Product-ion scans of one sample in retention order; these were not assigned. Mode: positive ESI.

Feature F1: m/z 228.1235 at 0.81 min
228.121 1000
210.042 84
204.970 84
200.070 92
187.058 88
187.030 92
186.954 144
186.091 88
184.143 92
181.951 156
179.975 76
174.987 88
168.082 92
163.938 192
155.117 92
145.930 52
139.111 92
137.130 84
116.925 76
116.072 100
114.978 64
113.965 76

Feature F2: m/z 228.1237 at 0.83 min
228.122 1000
209.147 70
205.976 81
204.970 81
198.910 81
186.956 54
186.042 151
185.980 67
184.991 64
180.960 64
169.086 67
169.048 141
163.976 77
163.943 60
149.061 114
147.046 70
146.958 67
145.926 74
143.998 64
142.964 70
141.958 87
139.041 84
135.079 64
133.102 67
131.084 67
124.961 94
121.096 64
119.087 81
118.942 70
116.069 178
115.086 74
114.972 60
107.085 84
91.053 70

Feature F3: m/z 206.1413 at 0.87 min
206.138 1000
204.154 63
203.059 77
199.076 67
189.129 63
188.126 273
188.071 63
187.090 63
184.991 73
184.106 77
177.074 67
171.114 53
170.119 123
163.939 77
158.090 93
147.116 73
145.930 117
126.060 67
110.057 80
102.054 93

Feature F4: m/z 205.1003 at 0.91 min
190.069 65
189.130 68
189.071 134
188.128 247
188.071 1000
186.976 68
181.951 123
171.119 48
169.081 86
165.057 82
163.945 113
163.025 72
160.096 68
159.089 75
158.114 99
147.061 188
146.060 387
145.066 65
144.081 147
143.998 75
143.074 89
140.048 68
131.070 72
130.064 55
128.946 92
118.062 219
117.059 151
115.053 79
113.058 72
105.049 72
103.940 110
103.074 75
103.053 72
102.058 161
96.961 65
91.057 86

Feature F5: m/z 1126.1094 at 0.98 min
1113.447 75
943.983 68
923.928 94
923.032 127
922.016 410
881.933 81
864.093 72
830.409 72
802.692 65
769.968 65
750.002 65
716.172 75
658.021 62
637.904 65
582.847 62
545.977 81
222.977 78
209.073 62
206.101 137
205.098 1000
189.073 117
188.070 648
147.058 117
146.060 65
144.080 55

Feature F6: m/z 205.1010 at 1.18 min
205.099 40
189.074 158
188.071 1000
159.092 77
147.065 57
146.061 254
144.080 61
143.074 74
142.064 58
132.081 49
118.065 123
117.056 83
115.055 76

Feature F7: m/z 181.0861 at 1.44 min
179.069 463
171.072 488
165.090 1000
159.967 536
155.070 463
150.063 512
144.923 512
141.958 439
139.964 610
137.104 536
136.939 488
125.064 488
119.050 488
98.938 585
97.967 536

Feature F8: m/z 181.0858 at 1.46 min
181.083 1000
179.034 262
170.075 312
165.089 475
161.053 328
160.018 459
159.971 443
155.107 361
155.071 295
142.962 312
141.961 918
139.966 312
137.097 312
131.982 377
131.052 312
97.989 344
97.968 918
91.032 377

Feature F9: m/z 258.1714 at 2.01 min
258.171 954
256.034 628
253.159 512
250.166 628
241.142 931
240.066 535
239.256 465
239.126 395
239.032 442
234.066 558
234.017 488
233.139 581
229.146 931
228.845 465
228.135 767
226.081 535
225.152 442
223.095 442
220.133 465
215.199 488
212.017 605
200.135 931
197.083 512
189.119 535
181.121 465
175.117 1000
168.993 465
164.079 512
149.141 558
121.102 488
110.026 488
103.074 465

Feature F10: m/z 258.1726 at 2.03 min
258.170 823
255.947 412
243.233 431
242.143 451
241.140 1000
240.032 470
238.222 451
236.176 549
236.062 431
235.049 451
234.175 431
233.012 412
230.147 392
229.154 392
220.136 764
219.213 431
200.137 980
196.033 588
195.171 392
189.037 490
186.031 588
181.163 470
178.110 510
175.118 804
171.015 549
145.129 529
143.105 392
141.088 372
139.116 529
136.084 451
134.053 392
130.100 431
117.084 412
114.103 451
112.079 412
111.077 451

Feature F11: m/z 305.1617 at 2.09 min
285.281 140
281.148 160
273.113 147
259.121 140
255.092 127
249.042 133
248.044 153
245.057 153
242.087 127
231.103 147
229.008 167
227.035 127
219.046 133
218.093 153
203.039 160
199.059 140
198.067 140
185.070 133
177.071 153
167.037 140
165.072 140
153.073 133
153.054 140
150.970 140
149.127 140
149.066 153
144.997 167
139.034 127
138.059 200
137.061 1000
122.037 147
116.050 133
99.009 160
94.041 207

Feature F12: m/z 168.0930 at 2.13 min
168.090 969
165.042 69
162.949 79
151.024 76
150.119 137
149.119 1000
132.111 161
131.107 395
125.059 69
124.050 65
123.043 82
120.081 58
117.090 313
116.118 69
112.050 93
112.008 72
107.048 131
105.068 69
103.042 110
95.083 72

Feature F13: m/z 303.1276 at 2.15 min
301.073 41
286.289 65
285.282 89
285.115 46
281.077 51
276.159 73
273.111 100
257.151 51
257.049 54
253.086 51
241.085 76
214.130 51
197.060 54
182.065 41
179.074 57
173.138 65
153.071 103
152.061 97
149.054 54
138.064 57
137.060 1000
137.027 59
134.090 59
133.093 51
123.040 157
122.037 216
115.056 57
94.040 135
91.057 111

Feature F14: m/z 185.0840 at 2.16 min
183.102 56
173.044 62
170.056 112
169.089 59
165.090 87
163.114 62
159.968 59
155.107 56
155.064 146
154.061 476
153.054 1000
151.075 56
145.064 59
144.918 62
144.141 59
144.043 53
141.090 90
141.052 59
139.985 59
139.041 56
135.947 53
135.079 53
133.982 62
127.074 67
127.042 59
125.060 322
124.990 64
123.045 140
119.976 53
116.971 53
111.043 90
111.013 56
110.037 56
107.006 59
97.968 53
96.963 56

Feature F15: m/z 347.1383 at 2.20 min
331.106 64
330.979 74
329.105 64
328.128 77
327.002 80
305.175 103
269.052 61
241.068 67
214.119 74
209.081 67
201.126 67
187.082 70
186.086 179
185.082 1000
182.058 80
170.054 119
170.024 64
156.039 61
155.031 67
154.063 163
153.054 112
139.036 51
134.034 61
129.086 67
129.071 70
127.041 77
125.059 250
124.050 67
111.044 74
110.034 122
95.015 61

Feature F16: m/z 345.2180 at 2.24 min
345.213 90
343.180 52
327.203 54
300.189 73
283.191 50
282.180 54
275.116 50
268.072 50
263.089 52
259.064 50
246.146 141
229.118 50
225.101 92
215.120 54
214.119 123
199.078 87
197.095 61
197.072 52
186.085 193
185.081 1000
177.053 52
171.072 57
170.060 87
166.093 50
163.075 184
154.061 116
153.057 158
149.100 54
139.037 134
135.047 50
125.060 226
117.099 47
110.036 182
107.048 47
105.031 125
95.010 50

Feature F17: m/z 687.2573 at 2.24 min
684.329 67
599.626 63
597.500 70
543.902 67
504.169 50
503.181 97
502.160 357
501.236 70
501.160 1000
499.163 67
498.144 83
424.756 67
395.095 47
371.214 73
347.142 60
340.036 90
337.095 60
314.036 67
313.117 80
304.165 80
240.969 67
238.120 80
213.014 63
211.057 103
209.095 63
207.065 73
201.013 87
185.083 63
153.061 63
139.052 63
98.972 83

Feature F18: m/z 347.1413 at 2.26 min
345.209 61
328.189 76
312.133 121
311.131 84
293.118 100
279.071 58
257.110 52
253.084 61
251.096 78
247.150 78
246.144 305
237.093 58
218.822 48
214.117 143
211.076 100
207.085 48
195.029 48
189.070 50
186.089 76
185.080 1000
170.057 78
155.076 48
154.060 117
153.054 106
139.081 50
139.038 180
132.104 67
126.063 63
125.095 48
125.060 91
111.043 97
110.035 104
109.025 56
106.034 52
97.080 48
95.011 104

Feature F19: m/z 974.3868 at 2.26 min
737.741 131
732.889 69
728.000 73
513.668 73
513.149 80
507.003 73
502.164 127
501.160 1000
497.219 76
496.201 244
446.116 76
416.089 69
378.137 73
348.134 113
347.133 120
317.124 273
313.089 69
313.057 73
309.032 73
281.102 73
275.100 84
263.086 76
259.112 87
254.169 69
253.035 76
248.019 80
239.025 69
234.111 73
233.042 69
230.152 87
227.088 146
206.062 87
200.988 87
195.067 73
185.084 222
151.127 69

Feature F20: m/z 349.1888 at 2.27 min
346.659 206
339.230 206
312.132 265
283.064 216
275.109 284
254.095 206
253.086 382
237.084 186
235.043 206
232.091 216
215.062 225
213.084 225
211.074 529
209.085 225
203.152 216
193.140 196
187.147 186
185.081 1000
182.055 235
180.087 235
177.071 255
171.065 206
155.084 206
154.064 206
153.068 216
153.051 225
149.066 255
145.067 235
139.987 186
139.044 274
125.052 382
115.054 196
110.040 225
108.043 186
101.071 284
95.048 206

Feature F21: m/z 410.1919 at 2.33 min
410.187 1000
394.862 329
387.677 256
385.667 244
357.102 256
352.242 305
292.069 280
269.046 280
265.157 244
251.118 256
239.127 232
215.027 232
209.113 268
171.096 232
169.120 329
159.114 305
148.058 268
145.102 280

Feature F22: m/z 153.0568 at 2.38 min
153.054 1000
140.037 148
137.058 136
136.093 60
135.944 66
134.061 54
133.927 69
131.038 88
127.050 63
126.064 148
125.098 63
125.060 634
122.032 63
113.058 73
111.080 60
110.037 211
96.039 60
93.033 375

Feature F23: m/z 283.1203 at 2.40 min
281.198 178
281.136 1000
265.160 254
265.137 313
241.011 153
238.154 186
231.945 220
225.048 169
223.095 144
222.040 246
219.049 161
209.090 203
208.108 169
205.044 254
203.054 178
196.079 153
195.179 161
187.107 212
185.154 195
183.102 203
182.080 161
181.954 169
181.150 161
173.148 178
141.064 178
140.937 161
139.110 127
133.065 178
127.151 203
123.042 161
121.100 203
121.083 263
117.087 263
111.080 186
103.074 178
95.087 161

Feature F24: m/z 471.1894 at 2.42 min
471.183 1000
469.263 65
469.185 112
462.926 50
454.220 47
440.153 52
415.725 47
408.240 62
358.155 50
335.203 47
307.270 57
303.306 47
283.151 68
268.170 47
258.070 60
247.019 47
245.079 102
244.096 100
243.088 55
239.121 52
234.080 52
209.084 52
205.118 47
201.050 60
192.085 55
180.047 57
163.086 70
162.062 52
162.029 60
157.037 57
156.069 50
155.071 107
137.081 55
133.102 50
131.043 47
101.072 55

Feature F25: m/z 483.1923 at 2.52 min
483.186 1000
441.308 49
401.100 49
365.153 58
311.147 44
297.232 53
283.151 47
266.077 51
263.166 44
261.143 49
257.049 47
253.168 60
253.137 51
237.023 44
231.052 60
227.060 60
221.066 47
217.035 49
188.043 51
169.967 49
167.032 44
116.071 60
111.075 49

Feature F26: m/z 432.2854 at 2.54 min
417.261 75
416.258 278
415.253 1000
371.229 82
327.204 80
309.181 54
283.173 45
265.164 73
222.137 42
221.136 45
178.113 49
177.112 280
135.093 44
134.089 54
133.087 267
127.039 41

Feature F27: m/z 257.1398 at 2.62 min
257.136 1000
255.124 76
239.155 91
239.099 72
237.222 76
237.111 76
235.104 87
235.022 95
230.877 72
221.156 80
219.211 68
209.003 72
207.145 72
189.119 72
187.188 91
185.154 76
177.158 114
173.094 129
169.006 80
158.028 99
149.129 76
134.074 76
127.109 76
117.091 83
109.102 49
103.074 72
99.079 80
97.100 83

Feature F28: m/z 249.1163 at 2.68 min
242.019 202
234.091 185
231.105 1000
221.118 403
221.079 353
220.077 185
219.102 328
205.085 429
203.065 185
192.069 193
189.089 370
188.081 185
187.075 958
184.049 193
178.059 185
173.095 193
173.060 202
171.113 193
171.082 294
170.070 193
159.117 244
159.080 798
158.078 193
157.066 235
146.075 387
145.063 302
141.070 807
132.057 202
131.085 311
131.050 235
129.070 311
128.063 941
127.055 193
116.066 210
115.054 504
91.049 177

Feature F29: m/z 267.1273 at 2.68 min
265.141 56
251.117 40
250.115 228
249.111 1000
231.101 43
187.076 46
174.065 43
159.082 81
158.073 47
155.062 43
145.066 50
144.056 52
141.069 105
131.085 67
129.069 52
128.064 60
116.063 74
115.054 91
107.049 46

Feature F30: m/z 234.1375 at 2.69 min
227.041 76
219.102 174
218.112 186
217.107 1000
215.135 114
211.098 91
205.067 87
201.081 76
199.100 57
191.979 72
189.084 144
183.063 72
173.081 288
159.076 80
158.936 125
155.068 182
135.114 83
131.043 72
117.069 106
111.045 76
101.057 83

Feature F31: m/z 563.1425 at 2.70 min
563.142 782
561.322 192
561.177 436
560.332 346
545.325 564
544.305 397
543.300 1000
512.749 269
494.236 282
481.179 256
477.027 295
457.241 256
437.236 218
413.187 269
385.157 256
365.154 295
365.095 269
338.110 282
337.106 590
308.162 308
305.147 385
295.080 551
281.137 282
267.122 244
265.137 256
207.136 244
206.016 244
189.094 346
181.051 269
177.108 244
175.061 269
169.133 244
144.088 244
134.088 282
129.104 295
115.958 256

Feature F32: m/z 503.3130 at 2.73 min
500.266 108
499.248 77
484.171 96
459.285 161
441.271 100
438.698 100
415.245 85
402.128 96
397.240 100
395.229 88
314.184 88
311.201 73
311.118 88
310.197 73
309.183 112
290.976 77
283.171 161
266.009 92
265.162 208
256.921 100
255.060 85
245.107 81
221.137 196
213.116 77
202.111 81
196.119 108
180.092 77
178.115 154
177.113 639
175.093 69
141.104 96
137.055 73
134.089 158
133.085 1000
132.971 104
131.063 77

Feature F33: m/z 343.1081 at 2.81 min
341.193 48
325.093 165
199.060 102
182.053 120
181.050 1000
163.077 85
97.027 78

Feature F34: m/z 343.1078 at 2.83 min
343.106 149
341.193 228
326.090 146
325.095 192
314.110 59
313.108 59
311.090 62
297.104 90
289.053 82
285.098 59
283.144 65
265.076 76
243.137 70
226.096 62
209.150 68
207.131 59
199.059 110
184.062 59
182.051 135
181.049 1000
175.072 56
165.131 65
165.090 56
164.079 59
163.075 262
163.043 62
155.072 93
152.040 56
145.056 56
140.048 70
127.037 70
125.062 65
123.008 99
117.074 68
109.027 59
105.033 225

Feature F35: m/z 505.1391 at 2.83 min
470.071 163
402.152 135
371.219 163
339.120 177
283.054 284
269.131 135
265.145 121
263.121 135
250.115 177
227.056 149
219.072 156
215.176 163
210.159 156
209.151 1000
199.179 135
191.138 199
181.048 142
167.107 135
157.049 170
151.113 135
144.060 135
137.095 149
135.080 312
133.103 121
132.108 163
131.084 135
122.058 142
118.083 156
110.072 135

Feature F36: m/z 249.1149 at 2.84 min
249.111 1000
238.111 100
229.127 73
223.087 73
217.140 81
213.070 85
212.212 73
205.083 77
204.074 73
203.074 88
201.098 73
201.055 73
199.084 119
190.063 73
189.087 158
187.072 142
182.082 81
171.078 92
171.053 92
169.099 73
159.078 108
158.073 185
155.043 85
144.058 77
143.044 62
141.068 62
139.057 85
131.086 88
129.066 77
127.077 77
127.055 85
123.046 73
118.078 81
117.068 100
115.054 188
102.046 96

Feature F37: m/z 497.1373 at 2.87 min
495.187 49
465.251 45
458.155 42
400.153 42
391.746 49
343.103 141
338.104 60
337.171 43
337.109 60
326.099 61
325.091 159
284.152 49
283.091 43
270.154 52
269.957 43
203.073 54
199.060 183
182.052 270
181.050 1000
171.066 60
155.060 47
153.056 98
151.039 42
140.050 51
110.035 74

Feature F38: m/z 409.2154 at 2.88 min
409.221 43
363.207 142
346.171 61
345.181 48
295.167 48
279.184 51
266.096 71
265.094 218
249.149 51
249.120 68
248.090 81
247.085 1000
237.103 89
222.054 48
219.086 51
218.957 56
203.068 66
201.081 46
193.072 76
186.077 48
185.114 89
176.073 63
175.063 137
167.058 53
161.132 51
157.056 58
149.044 53
147.036 56
144.110 48
131.041 66
129.026 86
121.041 61
113.024 51
111.017 48

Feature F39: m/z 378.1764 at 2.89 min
376.173 176
339.032 110
335.148 322
334.143 367
328.132 106
319.151 106
305.140 186
297.129 110
295.169 136
235.061 1000
233.068 171
221.131 106
217.131 106
217.052 698
216.046 110
186.115 106
181.048 110
173.026 196
172.031 131
167.068 136
163.132 106
151.044 100
148.991 100
147.012 236
146.009 106
144.994 100
143.988 110
139.116 110
132.956 176
131.041 116
128.999 281
116.963 327
113.007 231
111.015 106
108.027 131
100.972 106

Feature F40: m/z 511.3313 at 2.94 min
509.268 40
269.163 56
268.161 212
267.156 1000
181.050 119

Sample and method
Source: Homo sapiens
Acquired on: maXis
Material: skin swab
Dataset: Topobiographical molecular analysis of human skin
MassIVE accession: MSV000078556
